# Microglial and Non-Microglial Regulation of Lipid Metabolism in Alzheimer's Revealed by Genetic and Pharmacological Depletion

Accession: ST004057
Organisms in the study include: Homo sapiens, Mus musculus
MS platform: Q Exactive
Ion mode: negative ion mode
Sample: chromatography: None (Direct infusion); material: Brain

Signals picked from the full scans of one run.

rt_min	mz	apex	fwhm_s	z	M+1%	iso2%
3.30	833.518	3.2e4	5	-	-	-
3.31	506.322	3.9e4	4	-	-	-
3.31	655.504	3.8e4	5	-	-	-
3.31	629.373	3.7e4	3	-	-	-
3.31	860.551	3.2e4	6	-	-	-
3.32	953.834	4.0e4	7	-	-	-
3.32	855.933	3.8e4	5	-	-	-
3.32	818.483	3.2e4	3	-	-	-
3.34	844.483	3.9e4	4	-	-	-
3.38	852.524	4.1e4	5	-	-	-
3.39	785.486	4.3e4	6	-	-	-
3.41	626.524	4.1e4	8	-	-	-
3.41	822.631	3.7e4	4	-	-	-
3.43	656.572	4.4e4	6	-	-	-
3.43	652.948	4.2e4	11	-	-	-
3.43	810.941	4.0e4	7	-	-	-
3.43	844.484	3.8e4	3	-	-	-
3.45	873.593	3.2e4	3	-	-	-
3.46	879.496	3.6e4	3	-	-	-
3.47	702.541	4.2e4	7	-	-	-
3.47	823.539	3.9e4	4	-	-	-
3.48	629.373	3.8e4	4	-	-	-
3.48	988.923	3.8e4	4	-	-	-
3.50	910.934	4.2e4	17	-	-	-
3.51	633.501	4.2e4	6	-	-	-
3.51	538.956	3.8e4	9	-	-	-
3.51	504.954	3.4e4	4	-	-	-
3.52	844.483	4.0e4	3	-	-	-
3.53	659.516	4.0e4	3	-	-	-
3.57	902.948	4.0e4	6	-	-	-
3.58	800.562	4.3e4	6	-	-	-
3.58	920.588	4.1e4	3	-	-	-
3.58	851.518	3.3e4	3	-	-	-
3.63	876.482	4.3e4	9	-	-	-
3.63	819.571	4.3e4	7	-	-	-
3.63	754.549	4.1e4	4	-	-	-
3.63	903.520	4.1e4	4	-	-	-
3.63	770.566	4.0e4	6	-	-	-
3.64	608.949	4.3e4	2	-	-	-
3.65	856.497	4.2e4	6	-	-	-
3.65	870.618	4.3e4	10	-	-	-
3.66	685.588	4.1e4	4	-	-	-
3.68	656.572	3.8e4	3	-	-	-
3.69	702.541	4.1e4	10	-	-	-
3.70	911.463	3.6e4	5	-	-	-
3.71	848.562	4.2e4	10	-	-	-
3.71	856.496	3.9e4	2	-	-	-
3.72	783.528	4.1e4	7	-	-	-
3.72	874.650	3.9e4	3	-	-	-
3.74	821.465	3.6e4	6	-	-	-
3.76	754.512	4.3e4	12	-	-	-
3.77	538.956	3.8e4	7	-	-	-
3.78	560.451	3.7e4	4	-	-	-
3.79	969.942	4.3e4	7	-	-	-
3.79	582.434	3.6e4	9	-	-	-
3.79	844.483	4.3e4	5	-	-	-
3.79	902.948	3.8e4	5	-	-	-
3.80	651.472	4.0e4	5	-	-	-
3.80	608.949	3.9e4	4	-	-	-
3.81	747.432	4.1e4	14	-	-	-
3.81	874.649	4.0e4	6	-	-	-
3.85	819.571	4.2e4	6	-	-	-
3.85	504.955	4.0e4	13	-	-	-
3.85	538.956	3.5e4	4	-	-	-
3.87	873.593	3.8e4	9	-	-	-
3.87	656.572	3.5e4	3	-	-	-
3.89	655.504	4.1e4	8	-	-	-
3.90	876.483	3.4e4	5	-	-	-
3.92	800.562	4.2e4	17	-	-	-
3.92	619.285	3.6e4	3	-	-	-
3.93	919.596	3.6e4	3	-	-	-
3.93	935.941	3.6e4	4	-	-	-
3.94	685.587	3.4e4	4	-	-	-
3.94	838.520	3.3e4	4	-	-	-
3.98	821.466	4.3e4	11	-	-	-
